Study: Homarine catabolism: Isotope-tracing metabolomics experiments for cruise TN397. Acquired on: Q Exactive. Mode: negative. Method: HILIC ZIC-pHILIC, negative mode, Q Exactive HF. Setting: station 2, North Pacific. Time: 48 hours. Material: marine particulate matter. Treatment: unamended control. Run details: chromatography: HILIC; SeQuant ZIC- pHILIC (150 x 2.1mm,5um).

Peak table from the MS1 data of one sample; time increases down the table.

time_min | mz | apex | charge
1.20 | 226.969 | 4.0e4 | -
1.21 | 61.018 | 2.8e5 | -
1.21 | 164.046 | 7.6e4 | -
1.23 | 213.089 | 9.8e4 | -
1.23 | 146.046 | 7.9e4 | -
1.23 | 201.078 | 7.2e4 | -
1.23 | 189.089 | 5.0e4 | -
1.23 | 230.105 | 4.6e4 | -
1.23 | 176.094 | 4.5e4 | -
1.23 | 178.062 | 4.5e4 | -
1.23 | 200.057 | 4.2e4 | -
1.24 | 426.968 | 1.2e5 | -
1.24 | 265.148 | 1.2e5 | -
1.24 | 112.039 | 7.4e4 | -
1.24 | 443.090 | 6.3e4 | -
1.24 | 100.003 | 5.9e4 | -
1.24 | 401.028 | 5.8e4 | -
1.24 | 297.153 | 4.8e4 | -
1.26 | 158.072 | 8.4e4 | -
1.26 | 276.205 | 7.9e4 | -
1.26 | 187.073 | 7.6e4 | -
1.26 | 201.089 | 6.3e4 | -
1.26 | 237.089 | 6.2e4 | -
1.26 | 149.082 | 5.9e4 | -
1.26 | 123.894 | 3.9e4 | -
1.27 | 134.894 | 1.2e5 | -
1.27 | 201.069 | 1.0e5 | -
1.27 | 253.218 | 1.0e5 | -
1.27 | 365.061 | 9.7e4 | -
1.29 | 343.228 | 2.7e5 | 1
1.29 | 351.045 | 1.6e5 | -
1.29 | 315.064 | 1.5e5 | -
1.29 | 228.205 | 1.4e5 | -
1.29 | 379.077 | 7.6e4 | -
1.29 | 115.050 | 5.8e4 | -
1.30 | 301.048 | 2.0e5 | -
1.30 | 194.061 | 1.0e5 | -
1.30 | 213.074 | 9.9e4 | -
1.30 | 226.965 | 4.0e4 | -
1.32 | 249.186 | 3.3e5 | 1
